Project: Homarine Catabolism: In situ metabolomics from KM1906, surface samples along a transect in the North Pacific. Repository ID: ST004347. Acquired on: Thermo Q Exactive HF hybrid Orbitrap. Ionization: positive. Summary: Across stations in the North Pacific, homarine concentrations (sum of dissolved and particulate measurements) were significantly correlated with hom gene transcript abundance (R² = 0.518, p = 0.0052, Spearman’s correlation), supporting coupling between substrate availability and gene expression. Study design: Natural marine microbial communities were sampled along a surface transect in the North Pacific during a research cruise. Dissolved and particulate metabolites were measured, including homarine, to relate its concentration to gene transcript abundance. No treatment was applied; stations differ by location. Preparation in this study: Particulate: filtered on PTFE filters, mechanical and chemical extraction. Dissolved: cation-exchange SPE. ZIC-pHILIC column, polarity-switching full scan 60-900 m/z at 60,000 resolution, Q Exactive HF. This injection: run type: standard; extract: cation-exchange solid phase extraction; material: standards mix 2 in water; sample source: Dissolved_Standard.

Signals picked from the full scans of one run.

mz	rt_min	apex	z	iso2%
214.089	0.08	2.3e8	1	5
158.027	0.08	1.8e7	-	-
72.081	0.10	3.2e7	-	-
85.077	0.10	2.2e6	-	-
86.061	0.10	2.0e6	-	-
102.128	0.10	1.8e6	-	-
118.086	0.10	1.7e6	-	-
94.066	0.10	1.2e6	-	-
87.092	0.10	1.0e6	-	-
131.118	0.10	8.7e5	-	-
142.123	0.10	7.0e5	-	-
144.138	0.10	6.8e5	-	-
80.050	0.10	6.1e5	-	-
90.092	0.10	5.4e5	-	-
86.097	0.10	4.9e5	-	-
109.076	0.10	3.5e5	-	-
143.040	0.10	3.3e5	-	-
98.060	0.10	2.3e5	-	-
436.342	0.10	2.2e5	-	-
126.128	0.10	2.0e5	-	-
228.196	0.10	1.9e5	-	-
234.918	0.12	2.6e5	-	-
128.954	0.13	2.0e6	-	-
89.108	0.13	5.9e5	1	-
144.927	0.13	3.5e5	-	-
62.982	0.13	3.2e5	-	-
141.139	0.15	6.4e5	-	-
74.097	0.16	2.2e7	1	-
130.159	0.16	1.1e6	-	-
167.154	0.16	3.9e5	1	-
324.077	0.16	3.7e5	-	-
369.135	0.16	1.7e5	-	-
339.264	0.19	4.2e5	-	-
520.355	0.19	2.0e5	1	-
194.085	0.21	3.5e5	-	-
341.104	0.22	9.2e5	-	-
296.046	0.24	4.7e6	1	-
269.035	0.24	4.0e5	-	-
125.071	0.24	1.8e5	-	-
131.118	0.37	2.5e5	-	-
125.071	0.41	2.1e5	1	-
75.100	0.43	3.3e5	-	-
100.076	0.45	4.6e5	-	-
87.092	0.49	2.7e5	-	-
112.076	0.49	2.4e5	-	-
87.092	0.71	2.4e5	-	-
70.066	0.73	2.2e5	-	-
125.071	0.99	2.0e5	-	-
87.092	1.07	2.1e5	-	-
87.092	1.21	1.9e5	-	-
102.092	1.23	3.2e5	-	-
75.100	1.23	2.0e5	-	-
112.062	1.23	1.8e5	-	-
125.071	1.27	1.9e5	-	-
125.071	1.37	1.9e5	-	-
115.123	1.40	3.1e5	-	-
547.250	1.46	3.7e5	1	7
592.307	1.46	2.7e5	1	8
259.123	1.48	4.0e5	1	-
463.249	1.54	5.8e5	1	5
435.218	1.54	2.1e5	1	-
418.191	1.55	5.4e5	1	-
432.238	1.55	3.2e5	1	-
444.171	1.55	2.8e5	1	-
387.180	1.55	2.3e5	-	-
376.181	1.57	2.3e5	1	-
489.229	1.57	2.2e5	1	-
404.207	1.58	3.6e5	1	-
159.102	1.58	1.9e5	-	-
248.113	1.60	4.5e5	1	-
145.086	1.60	3.4e5	1	-
205.143	1.60	1.7e5	-	-
276.144	1.60	1.7e5	-	-
115.076	1.62	1.0e6	1	-
234.134	1.62	1.0e6	1	-
111.092	1.62	3.7e5	-	-
234.097	1.62	3.5e5	1	-
217.107	1.62	2.9e5	1	-
220.118	1.63	7.4e5	1	-
262.165	1.63	4.1e5	1	-
248.149	1.63	2.3e5	-	-
396.259	1.63	2.0e5	1	-
352.233	1.65	2.1e6	1	2
101.060	1.65	1.1e6	1	2
380.264	1.65	2.5e5	1	-
264.180	1.65	2.3e5	1	-
268.212	1.65	2.2e5	1	-
221.185	1.66	6.3e5	1	-
133.086	1.66	2.5e5	-	-
251.185	1.66	2.4e5	1	-
173.081	1.66	1.9e5	-	-
207.159	1.68	2.2e6	1	-
224.186	1.68	1.4e6	1	-
408.223	1.68	2.3e5	1	-
217.159	1.68	2.1e5	1	-
151.096	1.68	1.8e5	-	-
289.133	1.70	3.7e6	1	2
334.191	1.70	3.5e6	1	3
130.065	1.70	2.6e6	1	-
306.160	1.70	1.2e6	1	2
130.086	1.70	5.8e5	1	-
225.196	1.70	5.5e5	1	-
190.086	1.70	3.1e5	1	-
218.102	1.70	3.0e5	-	-
232.118	1.71	1.1e6	1	-
163.133	1.71	4.1e5	-	-
204.087	1.73	4.4e6	1	1
85.029	1.73	5.1e5	1	-
84.045	1.73	2.6e5	-	-
308.207	1.74	4.5e5	1	-
364.196	1.74	1.8e5	1	-
116.071	1.76	3.7e5	-	-
280.175	1.76	2.0e5	-	-
275.118	1.77	2.2e6	1	-
319.108	1.79	2.7e5	-	-
158.060	1.79	2.5e5	-	-
157.134	1.79	2.0e5	-	-
206.081	1.80	7.6e5	1	-
188.092	1.80	2.0e5	-	-
251.139	1.80	1.7e5	1	-
217.078	1.82	5.7e5	1	-
291.113	1.83	4.0e6	1	2
223.125	1.83	1.9e6	1	-
260.149	1.83	9.7e5	1	-
290.160	1.83	5.0e5	1	-
336.171	1.83	4.7e5	1	-
263.118	1.83	3.6e5	1	-
313.095	1.83	1.9e5	1	-
294.191	1.85	1.0e6	1	-
303.113	1.87	2.2e5	1	-
137.163	1.88	9.8e6	1	-
133.138	1.88	3.0e6	1	2
278.160	1.88	2.6e6	1	2
250.128	1.88	1.1e6	1	-
138.167	1.88	7.1e5	-	-
87.045	1.88	6.9e5	1	-
233.102	1.88	6.7e5	1	-
134.145	1.88	5.9e5	1	-
114.092	1.88	3.8e5	-	-
255.084	1.88	3.2e5	-	-
132.132	1.88	3.0e5	-	-
366.181	1.88	2.6e5	1	-
136.157	1.88	2.4e5	-	-
350.180	1.88	2.2e5	1	-
320.170	1.94	8.4e5	1	-
292.139	1.94	8.3e5	1	-
322.186	1.96	3.5e6	1	2
294.155	1.96	1.5e6	1	-
277.128	1.96	5.7e5	1	-
299.110	1.96	3.4e5	1	-
176.071	1.99	7.1e5	1	-
334.150	1.99	3.2e5	-	-
248.095	1.99	2.6e5	1	-
125.071	1.99	2.0e5	-	-
146.060	2.01	3.6e6	1	-
246.134	2.01	1.0e6	1	-
280.175	2.01	7.2e5	1	-
306.118	2.01	3.0e5	1	-
117.055	2.01	1.9e5	-	-
311.103	2.01	1.7e5	1	-
101.060	2.07	1.1e6	1	-
236.113	2.07	8.7e5	1	-
219.086	2.07	3.8e5	1	-
241.068	2.07	3.4e5	1	-
112.062	2.07	3.0e5	-	-
264.144	2.08	1.5e6	1	1
115.039	2.10	2.6e5	-	-
70.066	2.12	3.0e5	-	-
131.070	2.13	3.7e5	1	-
102.092	2.13	2.9e5	-	-
195.123	2.13	1.8e5	1	-
278.160	2.15	1.9e6	1	2
148.097	2.15	3.5e5	-	-
322.186	2.16	5.9e5	1	-
114.092	2.16	5.1e5	-	-
316.005	2.16	1.9e5	1	-
130.065	2.18	2.0e6	-	-
334.150	2.18	6.9e5	1	-
306.118	2.18	3.3e5	-	-
181.026	2.19	3.0e5	1	-
234.077	2.21	4.3e5	-	-
312.112	2.21	2.0e5	1	-
223.200	2.22	1.2e6	1	-
319.108	2.22	3.5e5	1	-
202.180	2.22	2.9e5	1	-
219.175	2.22	1.8e5	-	-
248.113	2.24	5.1e6	1	-
276.144	2.24	4.8e6	1	-
231.086	2.24	1.4e6	1	-
113.060	2.24	6.4e5	-	-
318.155	2.24	4.6e5	-	-
290.123	2.24	4.1e5	-	-
247.166	2.25	6.5e6	1	-
264.144	2.25	5.3e6	1	-
85.029	2.25	1.8e6	-	-
239.139	2.25	1.5e6	1	-
134.081	2.25	1.4e6	-	-
117.055	2.25	7.8e5	-	-
236.113	2.25	7.1e5	-	-
284.197	2.25	6.1e5	1	-
347.102	2.25	4.3e5	-	-
129.055	2.25	3.5e5	-	-
120.066	2.25	3.4e5	-	-
241.068	2.25	3.3e5	-	-
239.125	2.25	3.0e5	-	-
208.097	2.25	2.2e5	-	-
292.175	2.25	2.1e5	-	-
290.160	2.25	1.9e5	-	-
151.096	2.25	1.8e5	-	-
206.139	2.27	8.8e7	1	1
228.121	2.27	4.9e6	1	-
124.087	2.27	2.8e6	1	-
188.128	2.27	1.5e6	1	-
221.184	2.27	9.1e5	-	-
170.117	2.27	8.0e5	1	-
433.252	2.27	5.2e5	1	-
164.093	2.27	5.2e5	1	-
217.159	2.27	3.1e5	-	-
288.108	2.27	2.4e5	-	-
165.113	2.27	2.0e5	-	-
147.065	2.27	1.8e5	-	-
418.205	2.28	2.2e5	-	-
95.024	2.28	1.7e5	-	-
213.073	2.30	1.6e6	-	-
104.071	2.30	1.2e6	1	-
191.091	2.30	1.0e6	1	-
208.118	2.30	6.2e5	-	-
236.149	2.30	5.7e5	1	-
234.097	2.30	2.7e5	-	-
105.055	2.30	2.2e5	-	-
115.076	2.30	2.0e5	-	-
206.102	2.31	3.9e6	1	1
87.045	2.31	2.2e6	1	-
128.071	2.31	1.9e5	-	-
171.065	2.31	1.8e5	-	-
262.129	2.31	1.7e5	-	-
298.097	2.33	4.2e7	1	4
136.062	2.33	3.4e6	1	-
234.134	2.33	2.3e6	1	-
189.076	2.33	9.2e5	1	-
211.058	2.33	5.4e5	-	-
125.071	2.33	4.5e5	-	-
103.039	2.36	2.6e5	-	-
62.061	2.37	3.8e5	-	-
220.081	2.40	2.0e6	1	-
248.113	2.40	1.3e6	1	-
123.055	2.43	2.5e5	-	-
88.076	2.45	6.4e5	-	-
128.954	2.48	3.2e5	-	-
593.135	2.52	2.3e5	1	-
144.982	2.54	7.1e5	1	47
124.059	2.54	4.3e5	-	-
114.092	2.55	4.1e5	-	-
123.055	2.61	8.7e6	1	-
128.954	2.72	2.8e5	-	-
384.219	3.10	4.0e5	1	-
168.991	3.12	2.5e5	-	-
84.064	3.16	2.0e5	-	-
70.066	3.21	3.3e5	-	-
112.062	3.21	2.1e5	-	-
338.068	3.21	1.7e5	-	-
165.114	3.22	2.0e5	-	-
152.084	3.24	1.8e5	-	-
103.055	3.25	8.9e5	-	-
314.992	3.25	1.7e5	-	-
166.123	3.27	6.2e7	1	-
121.065	3.27	9.1e6	1	-
91.055	3.27	5.8e5	-	-
118.086	3.27	5.8e5	-	-
144.081	3.27	1.9e5	-	-
151.081	3.29	5.9e6	-	-
113.108	3.29	9.4e5	-	-
119.069	3.29	2.4e5	-	-
167.120	3.29	2.3e5	-	-
95.024	3.30	2.0e5	-	-
151.075	3.33	1.6e6	1	-
400.058	3.33	2.2e5	-	-
102.092	3.35	2.4e5	-	-
445.116	3.35	1.7e5	-	-
150.077	3.36	8.9e7	-	-
88.076	3.42	5.8e5	-	-
547.148	3.48	3.2e5	-	-
92.037	3.50	9.6e5	-	-
254.115	3.50	2.6e5	-	-
119.035	3.50	1.8e5	-	-
502.090	3.53	1.9e5	-	-
113.108	3.55	9.5e5	-	-
186.947	3.55	2.7e5	-	-
253.106	3.56	4.7e5	-	-
136.062	3.59	9.6e6	-	-
100.076	3.61	2.2e5	-	-
252.109	3.67	3.4e7	1	-
124.087	3.67	6.3e5	-	-
137.065	3.67	5.3e5	-	-
137.059	3.67	1.8e5	-	-
116.107	3.82	2.4e5	-	-
96.081	3.96	1.9e5	-	-
124.087	3.97	6.3e5	-	-
121.065	3.97	4.4e5	-	-
118.086	3.99	5.0e5	-	-
165.066	4.00	2.0e5	-	-
124.039	4.02	3.1e7	1	-
128.954	4.12	2.6e5	-	-
128.954	4.32	2.5e5	-	-
137.046	4.35	6.4e5	1	-
130.159	4.35	6.4e5	-	-
111.092	4.37	2.8e5	-	-
128.954	4.38	2.5e5	-	-
83.061	4.51	3.8e6	-	-
70.066	4.51	2.7e5	-	-
62.061	4.57	3.5e5	-	-
269.101	4.60	3.9e5	-	-
270.109	4.60	3.1e5	-	-
268.104	4.64	3.2e7	1	-
479.192	4.64	2.8e5	-	-
563.142	4.66	3.6e5	-	-
154.053	4.72	3.7e5	-	-
356.188	4.72	3.1e5	-	-
421.150	4.73	1.9e5	1	-
518.085	4.73	1.9e5	-	-
136.062	4.75	4.2e6	1	-
286.960	4.75	1.9e5	-	-
114.092	4.76	3.3e5	-	-
154.975	4.79	2.5e5	-	-
284.197	4.81	2.9e5	-	-
341.104	4.84	5.5e5	-	-
125.071	4.86	2.2e5	-	-
114.092	4.93	3.4e5	-	-
119.061	4.98	2.6e5	-	-
70.066	5.06	2.9e5	-	-
243.080	5.09	1.9e5	-	-
84.064	5.26	1.7e5	-	-
314.092	5.29	1.5e6	1	4
136.994	5.29	4.1e5	-	-
62.061	5.29	3.2e5	-	-
108.045	5.32	1.9e5	-	-
124.087	5.40	5.4e5	-	-
114.092	5.40	3.1e5	-	-
124.039	5.41	2.5e6	1	-
190.014	5.41	3.8e5	-	-
211.996	5.43	3.0e5	-	-
265.003	5.43	2.6e5	-	-
115.123	5.43	2.1e5	-	-
125.071	5.44	1.6e6	-	-
150.077	5.47	8.0e5	-	-
166.123	5.47	6.7e5	-	-
62.061	5.47	3.4e5	-	-
252.109	5.47	1.7e5	-	-
143.082	5.52	2.1e6	1	-
119.061	5.52	7.7e5	1	-
126.022	5.52	1.9e5	-	-
108.045	5.53	2.5e5	1	-
96.045	5.58	4.3e5	1	-
70.066	5.59	3.1e5	1	-
112.062	5.59	2.1e5	-	-
100.076	5.62	2.5e5	-	-
116.107	5.62	2.1e5	-	-
109.040	5.64	2.5e5	-	-
84.064	5.65	1.8e5	-	-
138.055	5.67	3.1e6	1	-
251.125	5.68	6.9e6	-	-
126.066	5.74	5.1e7	1	-
127.063	5.74	5.4e5	-	-
252.128	5.80	7.6e5	-	-
96.081	5.82	1.7e5	-	-
207.124	5.88	3.3e5	-	-
148.048	5.89	6.0e5	-	-
114.092	5.89	3.4e5	-	-
88.076	5.91	4.2e5	-	-
114.092	5.96	3.4e5	-	-
218.139	6.06	7.0e5	-	-
62.061	6.09	4.0e5	-	-
150.077	6.29	3.4e5	-	-
84.045	6.29	2.5e5	-	-
166.123	6.29	1.7e5	-	-
130.086	6.39	8.4e5	1	-
150.077	6.39	4.9e5	-	-
166.123	6.39	4.2e5	-	-
111.092	6.39	2.6e5	-	-
247.167	6.40	1.3e6	1	-
124.087	6.42	7.2e5	-	-
183.107	6.42	2.3e5	1	-
200.054	6.43	2.2e5	-	-
175.002	6.49	1.9e5	-	-
276.196	6.51	7.3e5	-	-
113.108	6.51	5.2e5	-	-
150.077	6.51	2.5e5	-	-
182.104	6.52	2.9e6	-	-
198.099	6.52	1.8e5	-	-
240.109	6.57	2.3e5	-	-
137.046	6.60	3.4e7	1	-
295.066	6.60	6.4e5	-	-
138.043	6.60	4.9e5	-	-
150.077	6.66	8.0e5	1	-
252.109	6.66	3.6e5	-	-
298.097	6.66	3.2e5	1	-
166.123	6.66	3.0e5	-	-
268.104	6.66	3.0e5	1	-
124.040	6.66	2.9e5	-	-
206.139	6.66	2.8e5	-	-
